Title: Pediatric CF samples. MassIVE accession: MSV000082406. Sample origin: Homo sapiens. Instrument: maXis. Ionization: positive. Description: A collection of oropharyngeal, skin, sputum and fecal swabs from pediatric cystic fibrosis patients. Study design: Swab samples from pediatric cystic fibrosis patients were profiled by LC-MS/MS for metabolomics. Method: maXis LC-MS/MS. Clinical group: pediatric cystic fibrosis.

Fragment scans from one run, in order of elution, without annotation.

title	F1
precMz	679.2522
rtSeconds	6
               idx          ProductMz  RelativeIntensity
========================================================
                 1           337.1034                 53
                 2           338.1090                  6
                 3           365.1342                100
                 4           366.1352                 24
                 5           367.1400                  5

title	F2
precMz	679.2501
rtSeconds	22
               idx          ProductMz  RelativeIntensity
========================================================
                 1           337.1026                 53
                 2           338.1060                  8
                 3           365.1342                100
                 4           366.1383                 19
                 5           367.1370                  4

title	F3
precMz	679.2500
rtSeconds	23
               idx          ProductMz  RelativeIntensity
========================================================
                 1           337.1035                 45
                 2           338.1087                  7
                 3           365.1333                100
                 4           366.1385                 19

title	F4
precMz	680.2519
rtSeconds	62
               idx          ProductMz  RelativeIntensity
========================================================
                 1           337.1035                 43
                 2           338.1089                  7
                 3           365.1347                100
                 4           366.1386                 26

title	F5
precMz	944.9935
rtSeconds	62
               idx          ProductMz  RelativeIntensity
========================================================
                 1           157.0871                 36
                 2           233.0771                 27
                 3           337.1002                 57
                 4           660.9662                 26
                 5           684.8983                 29
                 6           687.8580                 26
                 7           706.0280                 32
                 8           802.6839                 25
                 9           823.5806                 25
                10           944.9980                100

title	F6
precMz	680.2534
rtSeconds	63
               idx          ProductMz  RelativeIntensity
========================================================
                 1           337.1009                 50
                 2           338.1033                 15
                 3           365.1368                100
                 4           366.1387                 18

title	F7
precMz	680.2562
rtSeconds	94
               idx          ProductMz  RelativeIntensity
========================================================
                 1           337.1039                 51
                 2           338.1000                  7
                 3           365.1358                100
                 4           366.1341                 19
                 5           367.1386                  4
                 6           646.8156                  3

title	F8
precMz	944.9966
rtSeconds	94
               idx          ProductMz  RelativeIntensity
========================================================
                 1           201.0675                 39
                 2           337.1016                 22
                 3           365.1383                 43
                 4           472.6688                 21
                 5           522.9241                 23
                 6           680.9206                 32
                 7           706.9559                 30
                 8           807.7758                 21
                 9           837.0414                 29
                10           945.0087                100

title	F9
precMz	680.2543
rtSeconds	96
               idx          ProductMz  RelativeIntensity
========================================================
                 1           337.1047                 41
                 2           338.1104                 13
                 3           365.1338                100
                 4           366.1398                 19
                 5           395.9881                  3
                 6           450.9734                  3

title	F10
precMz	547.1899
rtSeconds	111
               idx          ProductMz  RelativeIntensity
========================================================
                 1           233.0797                 13
                 2           234.0762                 14
                 3           244.0546                  7
                 4           264.9448                  7
                 5           337.1049                100
                 6           337.2639                  7
                 7           338.1044                 20
                 8           438.8467                  6
                 9           455.0129                  8
                10           466.9604                  7

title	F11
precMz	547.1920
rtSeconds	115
               idx          ProductMz  RelativeIntensity
========================================================
                 1           233.0771                 22
                 2           235.0878                  8
                 3           311.8724                  7
                 4           337.1046                100
                 5           338.1055                 27
                 6           339.1019                  9
                 7           356.8889                  7
                 8           373.9219                  7
                 9           412.8856                  5
                10           485.5682                  5

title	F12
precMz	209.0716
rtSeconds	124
               idx          ProductMz  RelativeIntensity
========================================================
                 1            81.0318                 10
                 2            92.8994                 10
                 3           105.0333                100
                 4           110.9738                  9
                 5           138.9240                 11
                 6           149.0583                 49
                 7           153.0056                  8
                 8           163.0181                 10
                 9           165.0079                  8
                10           199.0437                 17

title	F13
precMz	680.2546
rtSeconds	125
               idx          ProductMz  RelativeIntensity
========================================================
                 1           337.1075                 27
                 2           338.1056                 10
                 3           365.1342                100
                 4           366.1381                 18
                 5           367.1389                  5

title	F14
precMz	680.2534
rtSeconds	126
               idx          ProductMz  RelativeIntensity
========================================================
                 1           337.1039                 59
                 2           338.1028                 16
                 3           365.1336                100
                 4           366.1375                 23
                 5           562.9712                  3

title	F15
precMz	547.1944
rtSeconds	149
               idx          ProductMz  RelativeIntensity
========================================================
                 1           231.0167                  5
                 2           233.0783                 11
                 3           279.1103                  5
                 4           337.1029                100
                 5           338.1102                 25
                 6           359.0541                  4
                 7           396.9626                  4
                 8           413.9883                  4
                 9           444.9545                  4
                10           527.9713                  5

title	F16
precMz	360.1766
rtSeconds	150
               idx          ProductMz  RelativeIntensity
========================================================
                 1           105.0335                100
                 2           106.0358                 17
                 3           163.0735                 24
                 4           164.0797                  7
                 5           177.0676                  6
                 6           206.0429                  6
                 7           217.0842                  6
                 8           321.2175                  6
                 9           331.2191                  8
                10           333.2520                  7

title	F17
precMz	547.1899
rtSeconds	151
               idx          ProductMz  RelativeIntensity
========================================================
                 1           201.0767                  8
                 2           233.0742                 28
                 3           267.0452                  9
                 4           337.1021                100
                 5           337.1680                  8
                 6           337.2358                  7
                 7           338.1046                 34
                 8           339.1100                 19
                 9           391.0324                  7
                10           483.1113                  7

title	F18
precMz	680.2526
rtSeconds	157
               idx          ProductMz  RelativeIntensity
========================================================
                 1           337.1027                 55
                 2           337.1440                  3
                 3           338.1053                 17
                 4           365.1357                100
                 5           366.1376                 21
                 6           367.1464                  7
                 7           367.9953                  4
                 8           500.8072                  3

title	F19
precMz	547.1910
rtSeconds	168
               idx          ProductMz  RelativeIntensity
========================================================
                 1           222.9413                  3
                 2           233.0766                 12
                 3           234.0757                  3
                 4           303.9679                  3
                 5           314.8828                  3
                 6           326.1246                  3
                 7           337.1033                100
                 8           337.1552                  4
                 9           338.1065                 19
                10           339.1039                  4

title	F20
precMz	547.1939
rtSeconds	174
               idx          ProductMz  RelativeIntensity
========================================================
                 1           201.1317                  3
                 2           233.0788                 19
                 3           292.9974                  4
                 4           306.0790                  3
                 5           337.1027                100
                 6           338.1093                 31
                 7           365.1350                  5
                 8           368.9318                  3
                 9           373.9992                  3
                10           542.7953                  3

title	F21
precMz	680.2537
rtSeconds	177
               idx          ProductMz  RelativeIntensity
========================================================
                 1           337.1040                 52
                 2           338.1055                  9
                 3           365.1355                100
                 4           366.1384                 24
                 5           367.1412                  5

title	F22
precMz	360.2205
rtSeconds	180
               idx          ProductMz  RelativeIntensity
========================================================
                 1           105.0325                100
                 2           106.0361                 12
                 3           109.0629                  5
                 4           149.0147                  5
                 5           163.0750                 52
                 6           164.0814                  5
                 7           181.0488                 12
                 8           207.0303                  4
                 9           207.9392                  4
                10           225.1279                  6

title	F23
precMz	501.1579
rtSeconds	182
               idx          ProductMz  RelativeIntensity
========================================================
                 1           133.0862                  9
                 2           153.0521                 15
                 3           185.1355                  9
                 4           186.0569                 11
                 5           186.0851                 10
                 6           218.0448                  8
                 7           251.1203                 14
                 8           261.0837                  9
                 9           400.2054                  9
                10           501.1577                100

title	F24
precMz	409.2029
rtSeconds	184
               idx          ProductMz  RelativeIntensity
========================================================
                 1           100.0453                  7
                 2           105.0331                 15
                 3           163.0298                  8
                 4           207.0415                  7
                 5           215.0219                  9
                 6           276.1461                  8
                 7           303.1422                  9
                 8           391.1954                100
                 9           392.2082                 12
                10           409.1996                 41

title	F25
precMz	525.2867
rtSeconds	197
               idx          ProductMz  RelativeIntensity
========================================================
                 1           149.0577                  5
                 2           163.0788                  4
                 3           188.0836                  4
                 4           197.0576                  4
                 5           220.1201                  4
                 6           281.1340                  5
                 7           337.1050                 29
                 8           338.1060                  8
                 9           523.2738                  6
                10           525.2872                100

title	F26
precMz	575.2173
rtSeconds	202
               idx          ProductMz  RelativeIntensity
========================================================
                 1           231.0013                  9
                 2           233.0691                 12
                 3           235.0952                 12
                 4           261.1096                 37
                 5           272.1569                 12
                 6           337.1047                100
                 7           338.1001                 13
                 8           365.1342                 98
                 9           366.1385                 19
                10           415.4395                  9

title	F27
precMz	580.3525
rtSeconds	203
               idx          ProductMz  RelativeIntensity
========================================================
                 1            87.0426                  8
                 2           265.1050                 15
                 3           265.1411                 28
                 4           266.1047                  9
                 5           267.1558                 83
                 6           337.1009                100
                 7           338.1013                 24
                 8           339.1051                 10
                 9           365.1331                 14
                10           366.1372                 11

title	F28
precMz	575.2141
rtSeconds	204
               idx          ProductMz  RelativeIntensity
========================================================
                 1           233.0748                 11
                 2           261.1095                 39
                 3           285.0705                  9
                 4           327.0600                 13
                 5           337.1003                 98
                 6           365.1334                100
                 7           366.1175                  9
                 8           366.1430                 16
                 9           367.1377                  8
                10           575.2070                 39

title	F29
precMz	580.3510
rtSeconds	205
               idx          ProductMz  RelativeIntensity
========================================================
                 1           167.0706                 10
                 2           173.0561                 11
                 3           207.0968                  9
                 4           265.1406                 46
                 5           267.1246                 11
                 6           267.1562                 46
                 7           337.1040                100
                 8           338.1023                 15
                 9           365.1369                 15
                10           525.2972                 15

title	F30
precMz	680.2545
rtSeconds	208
               idx          ProductMz  RelativeIntensity
========================================================
                 1           337.1031                 51
                 2           338.1060                 10
                 3           365.1343                100
                 4           366.1397                 28
                 5           367.1400                  3

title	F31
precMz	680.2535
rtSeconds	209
               idx          ProductMz  RelativeIntensity
========================================================
                 1           337.1029                 65
                 2           338.1082                 11
                 3           365.1348                100
                 4           366.1375                 30

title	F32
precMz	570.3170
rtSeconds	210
               idx          ProductMz  RelativeIntensity
========================================================
                 1           187.0739                  3
                 2           249.1123                 40
                 3           250.1158                  6
                 4           337.1021                  5
                 5           338.1064                  5
                 6           367.1414                  3
                 7           409.1434                  4
                 8           412.2239                  3
                 9           412.9513                  3
                10           570.3147                100

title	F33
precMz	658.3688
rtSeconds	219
               idx          ProductMz  RelativeIntensity
========================================================
                 1           269.0522                  8
                 2           283.0980                  8
                 3           301.1451                  8
                 4           337.0956                 10
                 5           347.2177                 11
                 6           383.1291                  8
                 7           417.1217                 13
                 8           460.2567                  8
                 9           499.1358                  8
                10           658.3692                100

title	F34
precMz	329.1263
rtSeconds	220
               idx          ProductMz  RelativeIntensity
========================================================
                 1           105.0334                 92
                 2           149.0575                100
                 3           151.0409                  8
                 4           179.0326                  9
                 5           203.0567                  9
                 6           205.0733                  8
                 7           215.0224                  8
                 8           229.0701                  9
                 9           247.0861                 15
                10           283.1163                 14

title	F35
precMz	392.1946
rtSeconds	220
               idx          ProductMz  RelativeIntensity
========================================================
                 1           131.0017                  9
                 2           133.0835                 11
                 3           146.0706                  8
                 4           194.0686                  8
                 5           233.0774                 10
                 6           260.1495                100
                 7           261.1541                 15
                 8           275.0833                  9
                 9           310.0601                  8
                10           368.8841                  8

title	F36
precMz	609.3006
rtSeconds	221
               idx          ProductMz  RelativeIntensity
========================================================
                 1           221.1167                  6
                 2           267.1543                100
                 3           268.1563                 22
                 4           269.1604                  5
                 5           293.1346                 16
                 6           297.1674                  6
                 7           337.1039                 17
                 8           338.1022                  6
                 9           365.1354                 31
                10           540.1175                  4

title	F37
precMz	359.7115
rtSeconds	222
               idx          ProductMz  RelativeIntensity
========================================================
                 1            89.0604                  9
                 2           105.0340                 66
                 3           163.0753                100
                 4           164.0778                  8
                 5           181.0499                 15
                 6           207.0499                  9
                 7           233.0681                 10
                 8           249.1146                  9
                 9           277.0980                 12
                10           337.1649                 12

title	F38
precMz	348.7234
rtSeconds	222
               idx          ProductMz  RelativeIntensity
========================================================
                 1           114.0378                 46
                 2           115.0782                 13
                 3           142.0286                 12
                 4           160.0425                100
                 5           161.0432                 11
                 6           191.0654                  9
                 7           192.0728                 10
                 8           215.0188                 19
                 9           237.9353                 11
                10           239.0309                 10

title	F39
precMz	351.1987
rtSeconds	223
               idx          ProductMz  RelativeIntensity
========================================================
                 1           114.0387                 14
                 2           160.0436                100
                 3           165.0245                  9
                 4           167.0045                 10
                 5           179.0034                 10
                 6           215.0247                 14
                 7           245.1029                  9
                 8           251.1311                 12
                 9           293.1367                 14
                10           309.0974                 11

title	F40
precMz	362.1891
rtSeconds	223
               idx          ProductMz  RelativeIntensity
========================================================
                 1           105.0330                 79
                 2           115.0392                  5
                 3           133.0855                 11
                 4           163.0752                100
                 5           164.0779                 19
                 6           181.0460                  8
                 7           201.0010                  5
                 8           215.0200                  7
                 9           255.1482                  5
                10           277.0937                  5

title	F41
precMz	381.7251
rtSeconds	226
               idx          ProductMz  RelativeIntensity
========================================================
                 1           105.0332                 81
                 2           133.0839                100
                 3           149.0588                 42
                 4           177.1070                 38
                 5           233.0688                 27
                 6           251.0841                 52
                 7           269.1021                 35
                 8           277.0877                 28
                 9           359.1777                 27
                10           365.1925                 30

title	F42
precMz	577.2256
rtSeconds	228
               idx          ProductMz  RelativeIntensity
========================================================
                 1            99.0442                 12
                 2           261.1104                 15
                 3           265.1392                 66
                 4           266.1449                 11
                 5           267.1625                 16
                 6           337.1030                100
                 7           338.1107                 15
                 8           365.1336                 62
                 9           366.1360                 17
                10           577.2253                 24

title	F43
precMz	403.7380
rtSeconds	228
               idx          ProductMz  RelativeIntensity
========================================================
                 1            89.0561                 24
                 2           105.0335                 45
                 3           133.0863                100
                 4           149.0553                 29
                 5           152.0641                 22
                 6           166.0871                 25
                 7           177.1086                 31
                 8           218.0958                 41
                 9           271.1311                 24
                10           277.0948                 47

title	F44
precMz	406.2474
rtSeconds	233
               idx          ProductMz  RelativeIntensity
========================================================
                 1           149.0604                 11
                 2           167.0699                 13
                 3           173.0787                 14
                 4           233.0820                 14
                 5           247.0883                 30
                 6           251.0910                 11
                 7           272.1505                100
                 8           273.1028                 14
                 9           273.1517                 28
                10           345.1129                 11

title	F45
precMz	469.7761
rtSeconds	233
               idx          ProductMz  RelativeIntensity
========================================================
                 1           105.0334                 50
                 2           124.0783                 53
                 3           133.0834                 55
                 4           177.1134                 80
                 5           221.1406                100
                 6           222.1438                 54
                 7           229.1150                 52
                 8           233.0751                 50
                 9           287.1411                 50
                10           343.0340                 48

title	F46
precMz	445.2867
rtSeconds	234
               idx          ProductMz  RelativeIntensity
========================================================
                 1            89.0624                 40
                 2           131.0728                 26
                 3           133.0857                 79
                 4           166.0887                 19
                 5           177.1108                100
                 6           221.1340                 36
                 7           233.0753                 63
                 8           245.0682                 24
                 9           265.1642                 23
                10           283.1695                 50

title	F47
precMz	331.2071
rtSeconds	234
               idx          ProductMz  RelativeIntensity
========================================================
                 1           105.0325                 65
                 2           106.0373                  5
                 3           111.1209                  3
                 4           149.0583                100
                 5           150.0649                 10
                 6           230.1012                  3
                 7           233.0678                  5
                 8           331.2088                 26

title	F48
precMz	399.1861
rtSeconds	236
               idx          ProductMz  RelativeIntensity
========================================================
                 1           193.0681                 19
                 2           211.0905                 57
                 3           229.0901                100
                 4           230.0925                 20
                 5           231.0884                 16
                 6           247.1013                 93
                 7           248.1042                 15
                 8           249.0986                 16
                 9           381.1757                 11
                10           399.1835                 21

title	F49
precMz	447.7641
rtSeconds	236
               idx          ProductMz  RelativeIntensity
========================================================
                 1           133.0874                 47
                 2           177.1105                 28
                 3           227.0538                 21
                 4           245.0673                 34
                 5           247.1002                 24
                 6           259.0860                 67
                 7           261.1074                 24
                 8           263.0791                 46
                 9           268.0960                100
                10           353.1363                 25

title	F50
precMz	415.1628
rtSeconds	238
               idx          ProductMz  RelativeIntensity
========================================================
                 1           160.9870                 16
                 2           179.0002                 12
                 3           185.0426                 15
                 4           197.0095                 18
                 5           209.0476                 17
                 6           215.0184                 13
                 7           227.0552                 22
                 8           245.0673                100
                 9           263.0809                 34
                10           359.1364                 15

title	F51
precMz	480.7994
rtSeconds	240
               idx          ProductMz  RelativeIntensity
========================================================
                 1            89.0618                 16
                 2           107.0476                 80
                 3           133.0843                100
                 4           177.1111                 81
                 5           187.1105                 53
                 6           271.1091                 14
                 7           281.1521                 41
                 8           283.1793                 15
                 9           337.1016                 13
                10           479.2462                 40

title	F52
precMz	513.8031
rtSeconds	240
               idx          ProductMz  RelativeIntensity
========================================================
                 1            89.0600                 16
                 2           133.0873                 63
                 3           177.1132                100
                 4           178.1160                 25
                 5           233.0761                 29
                 6           283.1720                 31
                 7           292.0661                 19
                 8           319.1013                 17
                 9           387.0634                 17
                10           512.2672                 17

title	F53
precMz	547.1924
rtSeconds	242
               idx          ProductMz  RelativeIntensity
========================================================
                 1           181.0490                  6
                 2           233.0769                 13
                 3           337.1027                100
                 4           338.1044                 17
                 5           339.1098                  5

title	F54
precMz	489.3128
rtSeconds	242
               idx          ProductMz  RelativeIntensity
========================================================
                 1           181.0488                 39
                 2           233.0768                 23
                 3           251.0744                 17
                 4           269.0830                 14
                 5           279.0699                100
                 6           279.1140                  8
                 7           280.0719                 34
                 8           281.0692                 14
                 9           281.1349                 14
                10           388.1082                 16

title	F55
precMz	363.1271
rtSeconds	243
               idx          ProductMz  RelativeIntensity
========================================================
                 1           105.0315                 98
                 2           147.0520                 30
                 3           163.0737                100
                 4           181.0347                 51
                 5           215.0258                 51
                 6           230.0641                 40
                 7           233.0776                 35
                 8           277.0878                 33
                 9           285.0640                 31
                10           289.0721                 47

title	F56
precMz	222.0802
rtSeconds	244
               idx          ProductMz  RelativeIntensity
========================================================
                 1           105.0328                 44
                 2           149.0597                 16
                 3           163.0233                 11
                 4           173.0179                  5
                 5           181.0350                 20
                 6           189.0360                  4
                 7           199.0439                100
                 8           200.0466                 20
                 9           201.0413                 20
                10           207.0486                  9

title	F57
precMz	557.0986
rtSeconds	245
               idx          ProductMz  RelativeIntensity
========================================================
                 1           133.0858                  6
                 2           215.0206                 11
                 3           249.0443                 14
                 4           267.0517                 26
                 5           285.0650                 46
                 6           347.0109                 50
                 7           348.0138                 11
                 8           365.0196                100
                 9           366.0224                 12
                10           367.0204                  9

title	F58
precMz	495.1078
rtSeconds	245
               idx          ProductMz  RelativeIntensity
========================================================
                 1           179.0008                 11
                 2           181.0469                 12
                 3           197.0109                 37
                 4           215.0213                 80
                 5           249.0418                 25
                 6           267.0532                 66
                 7           285.0189                 11
                 8           285.0641                100
                 9           286.0686                 13
                10           303.0278                 36

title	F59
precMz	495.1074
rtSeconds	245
               idx          ProductMz  RelativeIntensity
========================================================
                 1           160.9912                 10
                 2           179.0004                 19
                 3           197.0107                 14
                 4           215.0205                 52
                 5           249.0413                 22
                 6           267.0520                 55
                 7           279.1381                 11
                 8           285.0224                 13
                 9           285.0639                100
                10           303.0303                 36

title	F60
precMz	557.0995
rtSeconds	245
               idx          ProductMz  RelativeIntensity
========================================================
                 1            89.0601                 13
                 2           133.0867                 16
                 3           215.0202                 15
                 4           249.0410                 18
                 5           267.0525                 21
                 6           285.0649                 42
                 7           347.0102                 41
                 8           365.0177                100
                 9           366.0235                 11
                10           367.0168                 12

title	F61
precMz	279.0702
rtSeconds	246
               idx          ProductMz  RelativeIntensity
========================================================
                 1           105.0335                 42
                 2           107.0511                  9
                 3           149.0612                 17
                 4           163.0167                 12
                 5           181.0313                 19
                 6           199.0435                100
                 7           201.0428                 12
                 8           202.0126                  9
                 9           208.0504                 12
                10           215.0189                 18

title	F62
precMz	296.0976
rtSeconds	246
               idx          ProductMz  RelativeIntensity
========================================================
                 1           105.0332                 14
                 2           160.9917                 20
                 3           178.9996                 16
                 4           197.0116                 22
                 5           215.0207                100
                 6           216.0255                 13
                 7           223.0755                 11
                 8           235.1250                 10
                 9           237.0895                 13
                10           249.0429                 11

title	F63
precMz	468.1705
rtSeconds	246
               idx          ProductMz  RelativeIntensity
========================================================
                 1           233.0776                 10
                 2           258.0803                 19
                 3           261.1071                 17
                 4           267.0515                  7
                 5           267.0878                 13
                 6           273.1003                  6
                 7           282.0992                 20
                 8           285.0659                  6
                 9           363.1255                100
                10           364.1293                  7

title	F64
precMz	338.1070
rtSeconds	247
               idx          ProductMz  RelativeIntensity
========================================================
                 1           105.0323                 95
                 2           149.0607                 33
                 3           160.9900                 41
                 4           179.0010                 54
                 5           181.0366                 25
                 6           197.0115                 53
                 7           199.0425                 22
                 8           215.0217                100
                 9           225.0603                 23
                10           285.0662                 32

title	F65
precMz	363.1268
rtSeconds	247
               idx          ProductMz  RelativeIntensity
========================================================
                 1           105.0343                 55
                 2           163.0277                 47
                 3           164.0775                 81
                 4           177.0068                 54
                 5           215.0215                100
                 6           238.1279                 47
                 7           267.0516                 97
                 8           281.0695                 65
                 9           285.0645                 63
                10           335.0889                 53

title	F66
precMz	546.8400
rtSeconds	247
               idx          ProductMz  RelativeIntensity
========================================================
                 1           233.0772                 11
                 2           337.1036                100
                 3           338.1067                 19

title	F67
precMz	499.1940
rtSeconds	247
               idx          ProductMz  RelativeIntensity
========================================================
                 1           105.0316                 13
                 2           151.0407                 27
                 3           179.0012                 13
                 4           219.0205                 12
                 5           233.0817                 25
                 6           267.0502                 42
                 7           268.0529                 15
                 8           285.0657                 19
                 9           305.0210                 17
                10           499.1935                100

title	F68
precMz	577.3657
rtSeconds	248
               idx          ProductMz  RelativeIntensity
========================================================
                 1           133.0856                 14
                 2           177.1118                 12
                 3           233.0760                 10
                 4           337.1039                  6
                 5           365.1344                100
                 6           366.1381                 26
                 7           367.1377                  6

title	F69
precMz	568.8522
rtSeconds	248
               idx          ProductMz  RelativeIntensity
========================================================
                 1            89.0585                 22
                 2           133.0869                100
                 3           177.1119                 99
                 4           188.1041                 18
                 5           309.0630                 28
                 6           323.1289                 16
                 7           328.0814                 17
                 8           337.1088                 17
                 9           566.3499                 19
                10           567.3012                 44

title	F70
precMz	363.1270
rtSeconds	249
               idx          ProductMz  RelativeIntensity
========================================================
                 1           105.0355                 85
                 2           106.0369                 42
                 3           163.0282                 27
                 4           163.0756                 51
                 5           181.0519                 27
                 6           197.0104                 27
                 7           233.0843                 32
                 8           263.1092                 33
                 9           285.0638                100
                10           343.1480                 30

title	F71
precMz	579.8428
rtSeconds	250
               idx          ProductMz  RelativeIntensity
========================================================
                 1           133.0851                 68
                 2           166.0952                 19
                 3           177.1136                 46
                 4           233.0777                 20
                 5           267.1534                 21
                 6           337.1019                100
                 7           338.1128                 19
                 8           365.1333                 59
                 9           366.1385                 49
                10           367.1410                 37

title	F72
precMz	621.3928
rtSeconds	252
               idx          ProductMz  RelativeIntensity
========================================================
                 1           133.0853                100
                 2           144.0785                 21
                 3           166.0854                 21
                 4           177.1125                 65
                 5           221.1389                 45
                 6           265.1635                 19
                 7           277.1031                 57
                 8           305.1318                 28
                 9           337.1008                 22
                10           365.1358                 35

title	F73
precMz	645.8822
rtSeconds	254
               idx          ProductMz  RelativeIntensity
========================================================
                 1            89.0590                 33
                 2           133.0848                100
                 3           144.0752                 24
                 4           149.0595                 51
                 5           166.0883                 34
                 6           175.0969                 16
                 7           177.1109                 82
                 8           188.1012                 31
                 9           232.1328                 26
                10           337.0995                 17

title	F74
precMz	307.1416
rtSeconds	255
               idx          ProductMz  RelativeIntensity
========================================================
                 1           155.0374                  5
                 2           173.0496                 10
                 3           191.0574                 29
                 4           192.0637                  4
                 5           209.0687                100
                 6           210.0712                 10
                 7           227.0765                  8

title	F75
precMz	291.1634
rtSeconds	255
               idx          ProductMz  RelativeIntensity
========================================================
                 1           157.0687                 11
                 2           175.0802                 23
                 3           191.0585                 12
                 4           193.0905                100
                 5           194.0927                 15
                 6           195.0902                 10
                 7           209.0662                 19
                 8           231.1032                 16
                 9           273.1514                 10
                10           274.1551                 12

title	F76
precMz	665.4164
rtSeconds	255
               idx          ProductMz  RelativeIntensity
========================================================
                 1            89.0569                 17
                 2           133.0861                 67
                 3           175.0950                 16
                 4           177.1107                100
                 5           210.1131                 24
                 6           309.1872                 22
                 7           337.1039                 48
                 8           657.4070                 16
                 9           663.3673                 33
                10           665.4149                 19

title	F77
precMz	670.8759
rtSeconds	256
               idx          ProductMz  RelativeIntensity
========================================================
                 1           133.0865                 20
                 2           177.1136                 31
                 3           181.0488                 32
                 4           199.0557                 15
                 5           239.1527                 11
                 6           283.1743                 16
                 7           337.1062                 17
                 8           343.0976                 17
                 9           365.1314                 10
                10           670.8739                100

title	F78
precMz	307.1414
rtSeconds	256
               idx          ProductMz  RelativeIntensity
========================================================
                 1           155.0404                  9
                 2           173.0477                 15
                 3           191.0582                 48
                 4           192.0630                  4
                 5           209.0691                100
                 6           210.0730                  9
                 7           215.0213                  3
                 8           227.0776                  7

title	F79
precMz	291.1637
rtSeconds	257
               idx          ProductMz  RelativeIntensity
========================================================
                 1           157.0695                  8
                 2           175.0816                 17
                 3           177.0803                  4
                 4           192.8754                  3
                 5           193.0905                100
                 6           194.0910                 15
                 7           195.0929                 13
                 8           209.0666                 11
                 9           273.1569                  5

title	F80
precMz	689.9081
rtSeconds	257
               idx          ProductMz  RelativeIntensity
========================================================
                 1           133.0826                 17
                 2           166.0927                 31
                 3           177.1121                100
                 4           188.1054                 18
                 5           221.1361                 38
                 6           232.1276                 15
                 7           283.1733                 26
                 8           337.1006                 25
                 9           365.1328                 15
                10           689.9048                 35

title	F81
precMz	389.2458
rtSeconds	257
               idx          ProductMz  RelativeIntensity
========================================================
                 1           137.0598                  3
                 2           150.0449                  3
                 3           181.0524                  7
                 4           190.9491                  3
                 5           193.0913                 11
                 6           209.0667                  4
                 7           255.1412                  3
                 8           273.1536                  3
                 9           289.0915                  4
                10           389.2491                100

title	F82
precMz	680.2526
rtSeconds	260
               idx          ProductMz  RelativeIntensity
========================================================
                 1           337.1039                 52
                 2           338.1046                 11
                 3           365.1342                100
                 4           366.1366                 28
                 5           367.1399                  7

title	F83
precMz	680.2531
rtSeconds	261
               idx          ProductMz  RelativeIntensity
========================================================
                 1           337.1027                 49
                 2           338.1076                  9
                 3           365.1357                100
                 4           366.1376                 20
                 5           367.1420                  3

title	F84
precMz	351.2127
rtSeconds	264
               idx          ProductMz  RelativeIntensity
========================================================
                 1           105.0342                  8
                 2           114.0366                 32
                 3           160.0421                 15
                 4           167.0749                  8
                 5           197.0160                 10
                 6           291.1559                  9
                 7           333.2006                 11
                 8           349.1595                 11
                 9           349.3813                  7
                10           351.2120                100

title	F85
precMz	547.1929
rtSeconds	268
               idx          ProductMz  RelativeIntensity
========================================================
                 1           233.0765                 13
                 2           337.1035                100
                 3           338.1073                 18

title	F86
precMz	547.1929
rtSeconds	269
               idx          ProductMz  RelativeIntensity
========================================================
                 1           233.0771                 18
                 2           234.0777                  4
                 3           337.1021                100
                 4           338.1045                 19

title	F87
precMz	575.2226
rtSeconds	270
               idx          ProductMz  RelativeIntensity
========================================================
                 1           233.0710                  4
                 2           261.1098                 10
                 3           263.1212                  3
                 4           331.0999                  3
                 5           337.0683                  4
                 6           337.1012                 29
                 7           338.1066                 10
                 8           365.1348                100
                 9           366.1351                 30
                10           367.1424                  4

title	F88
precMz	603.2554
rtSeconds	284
               idx          ProductMz  RelativeIntensity
========================================================
                 1           243.1006                  5
                 2           261.1085                 14
                 3           365.1344                100
                 4           366.1364                 22
                 5           367.1432                  3

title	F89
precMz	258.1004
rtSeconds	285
               idx          ProductMz  RelativeIntensity
========================================================
                 1            77.0330                  5
                 2           105.0338                100
                 3           106.0351                 14
                 4           118.9797                  4
                 5           163.0759                 22
                 6           179.0003                 10
                 7           197.0093                 15
                 8           198.0140                  6
                 9           199.0439                  4
                10           215.0217                 17

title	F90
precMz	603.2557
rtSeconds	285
               idx          ProductMz  RelativeIntensity
========================================================
                 1           261.1073                 21
                 2           262.1155                  4
                 3           365.1349                100
                 4           366.1367                 27
                 5           367.1360                  5
                 6           367.1591                  3

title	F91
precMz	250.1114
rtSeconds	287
               idx          ProductMz  RelativeIntensity
========================================================
                 1           105.0326                 93
                 2           163.0772                 19
                 3           199.0445                100
                 4           200.0454                 26
                 5           201.0428                 21
                 6           203.0582                 15
                 7           221.0661                 23
                 8           222.0646                 14
                 9           239.0744                 70
                10           240.0765                 18

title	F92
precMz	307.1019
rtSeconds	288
               idx          ProductMz  RelativeIntensity
========================================================
                 1           105.0321                 37
                 2           163.0266                  9
                 3           181.0307                  9
                 4           199.0446                100
                 5           200.0416                 15
                 6           201.0455                 18
                 7           203.0550                  7
                 8           221.0625                 10
                 9           239.0756                 20
                10           240.0736                  9

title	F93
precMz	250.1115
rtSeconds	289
               idx          ProductMz  RelativeIntensity
========================================================
                 1           105.0337                 66
                 2           135.0501                 15
                 3           181.0345                 20
                 4           199.0445                100
                 5           200.0491                 12
                 6           201.0423                 10
                 7           203.0519                 11
                 8           221.0651                 33
                 9           239.0758                 57
                10           240.0756                 15

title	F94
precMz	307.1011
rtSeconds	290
               idx          ProductMz  RelativeIntensity
========================================================
                 1           105.0330                 78
                 2           163.0237                 23
                 3           163.0732                 12
                 4           178.9993                 15
                 5           181.0313                 34
                 6           199.0452                100
                 7           215.0186                 14
                 8           221.0649                 15
                 9           239.0755                 38
                10           240.0788                 14

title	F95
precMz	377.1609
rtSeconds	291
               idx          ProductMz  RelativeIntensity
========================================================
                 1           105.0342                 51
                 2           179.0013                 13
                 3           197.0132                 26
                 4           209.0703                 16
                 5           215.0212                 30
                 6           239.0777                 22
                 7           258.1017                100
                 8           277.0772                 22
                 9           295.0835                 42
                10           313.0950                 68

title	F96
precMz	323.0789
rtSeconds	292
               idx          ProductMz  RelativeIntensity
========================================================
                 1           105.0719                  7
                 2           160.9901                 27
                 3           175.0200                 12
                 4           179.0016                 43
                 5           184.0027                 15
                 6           197.0100                 29
                 7           205.1344                  7
                 8           215.0226                100
                 9           216.0234                 15
                10           229.0414                 10

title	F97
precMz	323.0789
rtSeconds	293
               idx          ProductMz  RelativeIntensity
========================================================
                 1           147.9834                 10
                 2           160.9894                 18
                 3           179.0011                 17
                 4           184.0029                  8
                 5           197.0122                 33
                 6           199.0438                 11
                 7           202.0099                  9
                 8           215.0220                100
                 9           216.0232                  7
                10           217.0300                  6

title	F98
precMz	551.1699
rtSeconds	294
               idx          ProductMz  RelativeIntensity
========================================================
                 1           178.9994                 14
                 2           197.0112                 20
                 3           215.0220                 99
                 4           255.0526                 20
                 5           277.0742                 15
                 6           295.0841                 71
                 7           313.0497                 22
                 8           313.0942                100
                 9           331.0607                 59
                10           333.0575                 15

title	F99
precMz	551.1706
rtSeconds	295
               idx          ProductMz  RelativeIntensity
========================================================
                 1           178.9999                 13
                 2           197.0121                 26
                 3           215.0220                 91
                 4           277.0742                 18
                 5           295.0852                 72
                 6           313.0522                 24
                 7           313.0948                100
                 8           314.0984                 16
                 9           331.0599                 71
                10           333.0587                 20

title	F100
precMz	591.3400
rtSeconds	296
               idx          ProductMz  RelativeIntensity
========================================================
                 1           231.1036                  8
                 2           261.1092                 71
                 3           262.1123                 14
                 4           271.1365                 10
                 5           335.2020                 15
                 6           336.2007                  9
                 7           353.2250                100
                 8           354.2249                 17
                 9           371.2256                 22
                10           372.2297                 11
